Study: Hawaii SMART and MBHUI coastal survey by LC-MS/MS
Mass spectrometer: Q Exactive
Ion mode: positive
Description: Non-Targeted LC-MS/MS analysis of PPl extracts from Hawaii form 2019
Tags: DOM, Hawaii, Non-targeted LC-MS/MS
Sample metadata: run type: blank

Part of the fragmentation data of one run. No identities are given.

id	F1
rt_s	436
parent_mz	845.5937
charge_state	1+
|| ProductMz || Relative ||
|| 407.2238 || 3 ||
|| 421.2387 || 19 ||
|| 435.2536 || 2 ||
|| 449.2699 || 4 ||
|| 465.2287 || 2 ||
|| 476.2562 || 2 ||
|| 479.2443 || 9 ||
|| 493.2594 || 10 ||
|| 494.2676 || 12 ||
|| 507.2751 || 4 ||
|| 566.2887 || 21 ||
|| 567.2968 || 100 ||
|| 845.5936 || 51 ||

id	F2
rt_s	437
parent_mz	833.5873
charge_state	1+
|| ProductMz || Relative ||
|| 91.0580 || 10 ||
|| 149.0457 || 4 ||
|| 167.0564 || 6 ||
|| 225.0437 || 6 ||
|| 239.0958 || 9 ||
|| 285.0105 || 4 ||
|| 299.0612 || 12 ||
|| 300.0616 || 4 ||
|| 355.0699 || 16 ||
|| 356.0714 || 11 ||
|| 595.3381 || 4 ||
|| 789.5678 || 7 ||
|| 815.5839 || 10 ||
|| 833.5934 || 100 ||

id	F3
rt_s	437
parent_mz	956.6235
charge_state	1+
|| ProductMz || Relative ||
|| 115.0873 || 6 ||
|| 245.1727 || 5 ||
|| 389.1781 || 6 ||
|| 546.2844 || 15 ||
|| 590.2692 || 6 ||
|| 591.3175 || 13 ||
|| 604.2917 || 12 ||
|| 611.9236 || 5 ||
|| 618.3105 || 43 ||
|| 619.3162 || 100 ||
|| 678.3266 || 20 ||
|| 801.0480 || 5 ||
|| 897.6064 || 9 ||
|| 956.6268 || 36 ||

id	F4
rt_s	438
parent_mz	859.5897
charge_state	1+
|| ProductMz || Relative ||
|| 109.8974 || 5 ||
|| 119.9952 || 5 ||
|| 145.1917 || 5 ||
|| 198.7941 || 5 ||
|| 435.2193 || 18 ||
|| 463.2499 || 10 ||
|| 502.3416 || 5 ||
|| 508.2461 || 8 ||
|| 521.2548 || 12 ||
|| 537.2855 || 11 ||
|| 580.2659 || 39 ||
|| 581.2719 || 100 ||
|| 679.6798 || 14 ||
|| 859.5985 || 58 ||

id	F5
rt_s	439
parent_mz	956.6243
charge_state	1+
|| ProductMz || Relative ||
|| 84.9004 || 5 ||
|| 101.1236 || 5 ||
|| 546.2853 || 13 ||
|| 591.3185 || 15 ||
|| 604.2941 || 9 ||
|| 618.3064 || 43 ||
|| 619.3151 || 100 ||
|| 642.6901 || 5 ||
|| 678.3258 || 21 ||
|| 897.6046 || 13 ||
|| 956.6259 || 44 ||

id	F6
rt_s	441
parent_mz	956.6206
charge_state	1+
|| ProductMz || Relative ||
|| 167.9418 || 5 ||
|| 283.0546 || 5 ||
|| 287.0594 || 6 ||
|| 361.6906 || 5 ||
|| 546.2855 || 18 ||
|| 591.3184 || 11 ||
|| 604.2945 || 8 ||
|| 618.3091 || 40 ||
|| 619.2177 || 7 ||
|| 619.3154 || 100 ||
|| 640.7028 || 6 ||
|| 678.3254 || 24 ||
|| 897.6042 || 16 ||
|| 956.6210 || 33 ||

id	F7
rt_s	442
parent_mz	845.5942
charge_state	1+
|| ProductMz || Relative ||
|| 407.2235 || 4 ||
|| 421.2388 || 19 ||
|| 449.2698 || 4 ||
|| 479.2440 || 8 ||
|| 493.2597 || 10 ||
|| 494.2677 || 12 ||
|| 507.2751 || 3 ||
|| 566.2888 || 20 ||
|| 567.2968 || 100 ||
|| 845.5938 || 52 ||

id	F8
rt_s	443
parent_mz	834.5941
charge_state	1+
|| ProductMz || Relative ||
|| 91.0579 || 13 ||
|| 167.0560 || 5 ||
|| 184.0737 || 8 ||
|| 225.0441 || 5 ||
|| 239.0964 || 8 ||
|| 285.0093 || 7 ||
|| 299.0616 || 12 ||
|| 301.0596 || 6 ||
|| 355.0705 || 10 ||
|| 356.0694 || 7 ||
|| 357.0690 || 8 ||
|| 790.5704 || 7 ||
|| 816.5793 || 8 ||
|| 834.5970 || 100 ||

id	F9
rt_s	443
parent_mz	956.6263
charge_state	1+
|| ProductMz || Relative ||
|| 123.9056 || 5 ||
|| 159.1379 || 5 ||
|| 160.8950 || 5 ||
|| 318.3526 || 5 ||
|| 531.2567 || 6 ||
|| 546.2849 || 16 ||
|| 591.3212 || 10 ||
|| 604.2883 || 7 ||
|| 618.3094 || 54 ||
|| 619.3143 || 100 ||
|| 678.3299 || 27 ||
|| 897.6146 || 10 ||
|| 956.6329 || 47 ||

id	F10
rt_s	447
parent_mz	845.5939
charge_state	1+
|| ProductMz || Relative ||
|| 407.2230 || 3 ||
|| 421.2385 || 15 ||
|| 449.2701 || 4 ||
|| 479.2445 || 8 ||
|| 493.2601 || 9 ||
|| 494.2676 || 10 ||
|| 507.2751 || 3 ||
|| 566.2889 || 21 ||
|| 567.2966 || 100 ||
|| 845.5936 || 46 ||

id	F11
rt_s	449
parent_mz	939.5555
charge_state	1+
|| ProductMz || Relative ||
|| 447.2556 || 6 ||
|| 491.2445 || 8 ||
|| 501.2228 || 6 ||
|| 503.2437 || 6 ||
|| 509.2276 || 5 ||
|| 514.2332 || 16 ||
|| 553.2191 || 14 ||
|| 567.2350 || 11 ||
|| 570.2236 || 14 ||
|| 573.2470 || 12 ||
|| 585.2462 || 5 ||
|| 629.2370 || 100 ||
|| 661.2591 || 8 ||
|| 939.5517 || 15 ||

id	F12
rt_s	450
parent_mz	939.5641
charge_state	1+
|| ProductMz || Relative ||
|| 447.2539 || 13 ||
|| 503.2452 || 12 ||
|| 514.2340 || 20 ||
|| 553.2222 || 12 ||
|| 557.2547 || 8 ||
|| 567.2400 || 14 ||
|| 570.2241 || 23 ||
|| 573.2458 || 20 ||
|| 585.2480 || 7 ||
|| 629.2367 || 100 ||
|| 661.2614 || 18 ||
|| 755.9809 || 7 ||
|| 919.4247 || 7 ||
|| 939.5540 || 20 ||

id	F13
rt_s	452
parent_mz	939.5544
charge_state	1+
|| ProductMz || Relative ||
|| 447.2537 || 17 ||
|| 501.2273 || 7 ||
|| 503.2466 || 6 ||
|| 514.2337 || 14 ||
|| 535.2117 || 7 ||
|| 553.2192 || 15 ||
|| 567.2348 || 14 ||
|| 570.2223 || 17 ||
|| 573.2465 || 23 ||
|| 585.2477 || 8 ||
|| 629.2375 || 100 ||
|| 661.2582 || 18 ||
|| 844.6407 || 6 ||
|| 939.5552 || 21 ||

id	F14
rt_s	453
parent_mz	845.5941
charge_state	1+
|| ProductMz || Relative ||
|| 407.2225 || 3 ||
|| 421.2388 || 18 ||
|| 449.2705 || 4 ||
|| 479.2442 || 8 ||
|| 493.2605 || 9 ||
|| 494.2681 || 11 ||
|| 507.2764 || 4 ||
|| 566.2890 || 20 ||
|| 567.2969 || 100 ||
|| 845.5941 || 47 ||

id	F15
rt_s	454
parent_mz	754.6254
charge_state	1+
|| ProductMz || Relative ||
|| 95.0861 || 3 ||
|| 100.0766 || 6 ||
|| 118.0866 || 27 ||
|| 160.0976 || 3 ||
|| 216.1238 || 5 ||
|| 236.1488 || 7 ||
|| 252.1441 || 100 ||
|| 428.3726 || 6 ||
|| 454.3905 || 4 ||
|| 472.3633 || 20 ||
|| 490.3734 || 27 ||
|| 498.3793 || 17 ||
|| 516.3900 || 25 ||
|| 754.6205 || 100 ||

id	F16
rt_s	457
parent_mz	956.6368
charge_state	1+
|| ProductMz || Relative ||
|| 91.9476 || 11 ||
|| 117.1189 || 5 ||
|| 187.1050 || 7 ||
|| 546.2869 || 22 ||
|| 591.3214 || 14 ||
|| 606.8010 || 6 ||
|| 618.3087 || 41 ||
|| 619.3145 || 100 ||
|| 678.3228 || 16 ||
|| 821.1702 || 7 ||
|| 897.6093 || 12 ||
|| 926.0666 || 7 ||

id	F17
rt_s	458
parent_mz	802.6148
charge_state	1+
|| ProductMz || Relative ||
|| 91.9535 || 8 ||
|| 140.0683 || 100 ||
|| 148.9674 || 5 ||
|| 155.1694 || 5 ||
|| 311.7918 || 5 ||
|| 417.2986 || 39 ||
|| 491.3986 || 6 ||
|| 498.0882 || 7 ||
|| 588.2289 || 6 ||
|| 622.6171 || 7 ||
|| 681.5430 || 96 ||
|| 685.5364 || 10 ||
|| 715.5562 || 30 ||
|| 802.6169 || 49 ||

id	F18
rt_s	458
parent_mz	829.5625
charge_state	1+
|| ProductMz || Relative ||
|| 196.9459 || 5 ||
|| 223.9645 || 5 ||
|| 295.9594 || 6 ||
|| 312.3248 || 11 ||
|| 461.2335 || 20 ||
|| 489.2670 || 10 ||
|| 517.2599 || 49 ||
|| 533.2561 || 52 ||
|| 535.2700 || 13 ||
|| 550.2546 || 31 ||
|| 551.2659 || 100 ||
|| 649.6683 || 29 ||
|| 667.6784 || 10 ||
|| 829.5609 || 95 ||

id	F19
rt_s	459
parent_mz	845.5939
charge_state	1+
|| ProductMz || Relative ||
|| 407.2234 || 3 ||
|| 421.2386 || 17 ||
|| 449.2698 || 4 ||
|| 465.2277 || 2 ||
|| 479.2449 || 7 ||
|| 493.2601 || 10 ||
|| 494.2679 || 12 ||
|| 507.2769 || 3 ||
|| 566.2889 || 20 ||
|| 567.2969 || 100 ||
|| 845.5939 || 40 ||

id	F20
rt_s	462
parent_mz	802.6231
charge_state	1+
|| ProductMz || Relative ||
|| 86.0373 || 4 ||
|| 140.0683 || 100 ||
|| 193.8839 || 5 ||
|| 239.0514 || 6 ||
|| 359.3762 || 5 ||
|| 405.1252 || 5 ||
|| 417.2990 || 33 ||
|| 622.6185 || 9 ||
|| 681.5422 || 98 ||
|| 715.5583 || 21 ||
|| 740.6120 || 10 ||
|| 802.6192 || 41 ||

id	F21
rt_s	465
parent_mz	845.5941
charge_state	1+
|| ProductMz || Relative ||
|| 407.2228 || 3 ||
|| 421.2388 || 18 ||
|| 449.2695 || 4 ||
|| 479.2442 || 8 ||
|| 493.2600 || 9 ||
|| 494.2679 || 11 ||
|| 507.2754 || 3 ||
|| 566.2889 || 20 ||
|| 567.2968 || 100 ||
|| 845.5936 || 50 ||

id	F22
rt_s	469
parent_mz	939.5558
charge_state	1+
|| ProductMz || Relative ||
|| 447.2557 || 9 ||
|| 497.2293 || 10 ||
|| 501.2259 || 25 ||
|| 515.2411 || 9 ||
|| 525.2253 || 13 ||
|| 553.2198 || 9 ||
|| 557.2523 || 25 ||
|| 567.2366 || 17 ||
|| 570.2182 || 13 ||
|| 573.2477 || 75 ||
|| 585.2468 || 8 ||
|| 629.2371 || 100 ||
|| 661.2627 || 33 ||
|| 939.5627 || 39 ||

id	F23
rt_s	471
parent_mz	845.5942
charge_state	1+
|| ProductMz || Relative ||
|| 407.2233 || 3 ||
|| 421.2388 || 19 ||
|| 422.2461 || 2 ||
|| 449.2702 || 5 ||
|| 479.2443 || 9 ||
|| 493.2599 || 10 ||
|| 494.2675 || 12 ||
|| 507.2759 || 3 ||
|| 566.2889 || 22 ||
|| 567.2968 || 100 ||
|| 845.5939 || 52 ||

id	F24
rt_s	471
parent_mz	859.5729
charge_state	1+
|| ProductMz || Relative ||
|| 184.1495 || 3 ||
|| 234.8828 || 4 ||
|| 313.2749 || 4 ||
|| 407.2241 || 4 ||
|| 435.2173 || 13 ||
|| 463.2485 || 6 ||
|| 507.2401 || 13 ||
|| 508.2493 || 7 ||
|| 521.2552 || 6 ||
|| 553.2778 || 4 ||
|| 580.2651 || 35 ||
|| 581.2741 || 100 ||
|| 679.6778 || 10 ||
|| 859.5827 || 46 ||

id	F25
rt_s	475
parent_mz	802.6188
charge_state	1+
|| ProductMz || Relative ||
|| 112.1279 || 6 ||
|| 140.0683 || 94 ||
|| 174.1668 || 6 ||
|| 238.8065 || 6 ||
|| 272.1945 || 6 ||
|| 377.3101 || 7 ||
|| 417.2974 || 32 ||
|| 681.5425 || 100 ||
|| 685.5374 || 12 ||
|| 715.5534 || 20 ||
|| 740.6161 || 12 ||
|| 802.6215 || 45 ||

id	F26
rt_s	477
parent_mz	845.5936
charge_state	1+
|| ProductMz || Relative ||
|| 407.2226 || 3 ||
|| 421.2389 || 19 ||
|| 449.2701 || 5 ||
|| 479.2446 || 8 ||
|| 493.2595 || 9 ||
|| 494.2676 || 12 ||
|| 507.2754 || 3 ||
|| 566.2889 || 22 ||
|| 567.2968 || 100 ||
|| 845.5936 || 53 ||

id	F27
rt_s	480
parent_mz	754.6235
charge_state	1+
|| ProductMz || Relative ||
|| 95.0861 || 3 ||
|| 100.0763 || 4 ||
|| 109.1016 || 3 ||
|| 118.0865 || 32 ||
|| 216.1235 || 6 ||
|| 236.1487 || 7 ||
|| 252.1441 || 100 ||
|| 428.3739 || 5 ||
|| 454.3862 || 5 ||
|| 472.3638 || 21 ||
|| 490.3732 || 23 ||
|| 498.3788 || 18 ||
|| 516.3892 || 22 ||
|| 754.6210 || 85 ||

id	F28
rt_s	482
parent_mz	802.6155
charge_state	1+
|| ProductMz || Relative ||
|| 86.0972 || 3 ||
|| 122.0582 || 4 ||
|| 140.0683 || 100 ||
|| 184.0734 || 10 ||
|| 377.3067 || 6 ||
|| 399.2864 || 3 ||
|| 417.2977 || 33 ||
|| 436.3789 || 3 ||
|| 681.5425 || 81 ||
|| 685.5361 || 6 ||
|| 699.5479 || 3 ||
|| 715.5507 || 18 ||
|| 740.6199 || 9 ||
|| 802.6189 || 29 ||

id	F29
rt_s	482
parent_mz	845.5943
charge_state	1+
|| ProductMz || Relative ||
|| 407.2247 || 3 ||
|| 421.2400 || 16 ||
|| 449.2729 || 4 ||
|| 479.2444 || 8 ||
|| 493.2611 || 8 ||
|| 494.2681 || 11 ||
|| 507.2766 || 3 ||
|| 566.2891 || 19 ||
|| 567.2969 || 100 ||
|| 845.5931 || 47 ||

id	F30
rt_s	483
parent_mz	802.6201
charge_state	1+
|| ProductMz || Relative ||
|| 86.0970 || 7 ||
|| 122.0582 || 3 ||
|| 140.0683 || 89 ||
|| 184.0735 || 19 ||
|| 377.3056 || 7 ||
|| 399.2892 || 5 ||
|| 417.2979 || 38 ||
|| 681.5431 || 100 ||
|| 685.5362 || 8 ||
|| 699.5514 || 3 ||
|| 715.5552 || 17 ||
|| 734.4683 || 9 ||
|| 740.6171 || 11 ||
|| 802.6187 || 39 ||

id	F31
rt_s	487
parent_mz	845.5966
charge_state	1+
|| ProductMz || Relative ||
|| 236.8627 || 3 ||
|| 313.3304 || 4 ||
|| 317.7082 || 3 ||
|| 402.3701 || 3 ||
|| 421.2397 || 17 ||
|| 449.2680 || 3 ||
|| 479.2447 || 8 ||
|| 493.2614 || 8 ||
|| 494.2657 || 12 ||
|| 566.2896 || 21 ||
|| 567.2965 || 100 ||
|| 845.5952 || 50 ||
